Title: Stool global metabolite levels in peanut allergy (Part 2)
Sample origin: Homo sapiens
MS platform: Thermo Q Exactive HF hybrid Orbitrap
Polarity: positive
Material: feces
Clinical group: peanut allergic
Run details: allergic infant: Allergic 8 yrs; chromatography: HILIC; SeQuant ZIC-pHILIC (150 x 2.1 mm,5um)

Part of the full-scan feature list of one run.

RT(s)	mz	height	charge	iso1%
740	115.087	4.4e5	-	-
740	159.041	3.4e5	-	-
740	135.102	3.1e5	-	-
740	160.074	2.9e5	-	-
740	176.188	2.5e5	-	-
740	205.082	2.3e5	-	-
740	176.128	2.2e5	-	-
740	158.093	2.2e5	-	-
740	176.078	2.2e5	-	-
740	374.182	2.0e5	-	-
740	200.104	1.8e5	-	-
740	192.032	1.6e5	-	-
740	201.160	1.4e5	-	-
740	245.114	1.1e5	-	-
742	205.081	1.4e5	-	-
742	220.066	1.3e5	-	-
742	182.024	1.2e5	-	-
743	236.183	3.2e5	-	-
743	366.178	2.7e5	1	40
743	248.161	2.1e5	-	-
743	144.102	1.6e5	-	-
743	140.034	1.5e5	-	-
743	175.551	1.4e5	-	-
743	360.151	1.3e5	-	-
745	160.097	6.3e5	-	-
745	167.990	3.8e5	-	-
745	247.128	3.4e5	-	-
745	220.068	1.9e5	-	-
745	248.159	1.8e5	-	-
745	161.129	1.5e5	-	-
746	246.157	5.9e5	1	12
746	214.058	1.9e5	-	-
746	176.148	1.9e5	-	-
746	195.150	1.7e5	-	-
746	170.129	1.6e5	-	-
746	144.102	1.4e5	-	-
746	345.165	1.2e5	-	-
747	360.148	1.5e5	-	-
747	247.165	1.3e5	-	-
749	246.155	5.7e5	-	-
749	247.130	3.7e5	-	-
749	366.174	3.0e5	-	-
749	156.077	2.9e5	-	-
749	173.165	2.7e5	-	-
749	186.059	2.6e5	-	-
749	152.129	2.5e5	-	-
749	214.060	2.4e5	-	-
749	359.183	1.8e5	-	-
749	136.097	1.7e5	-	-
749	187.144	1.6e5	-	-
749	150.113	1.4e5	-	-
749	223.136	1.3e5	-	-
750	169.027	2.4e5	-	-
750	146.981	1.7e5	-	-
750	247.001	1.3e5	-	-
750	72.082	1.3e5	-	-
750	167.513	1.2e5	-	-
751	204.098	3.2e5	-	-
751	359.179	1.4e5	-	-
752	288.028	5.9e5	1	14
752	140.035	4.6e5	-	-
752	241.083	2.6e5	-	-
752	137.984	1.2e5	-	-
754	288.030	5.8e5	1	13
754	180.045	4.6e5	-	-
754	112.040	1.7e5	-	-
754	247.004	1.5e5	-	-
754	291.117	1.1e5	-	-
755	135.056	1.6e5	-	-
757	94.029	7.4e5	-	-
757	112.040	1.9e5	-	-
757	187.145	1.8e5	-	-
757	365.103	1.8e5	-	-
757	101.060	1.5e5	-	-
757	119.090	1.3e5	-	-
757	180.160	1.1e5	-	-
758	167.991	4.4e5	-	-
758	127.069	3.2e5	1	11
758	98.061	2.4e5	-	-
758	214.091	1.4e5	-	-
760	168.070	2.6e5	1	17
760	315.154	1.5e5	-	-
760	231.098	1.4e5	-	-
762	162.077	4.2e5	1	5
762	205.083	1.5e5	-	-
765	135.102	4.0e5	-	-
766	244.141	2.5e5	1	8
767	83.061	7.0e5	-	-
767	192.033	4.1e5	1	6
767	120.066	2.9e5	-	-
767	244.140	2.8e5	1	7
767	266.161	2.8e5	1	7
767	218.151	2.6e5	-	-
767	275.173	1.3e5	1	14
767	173.165	1.1e5	-	-
769	137.984	1.4e5	-	-
770	176.093	3.6e5	-	-
770	266.159	2.2e5	1	8
771	180.087	4.0e5	-	-
771	213.099	2.1e5	-	-
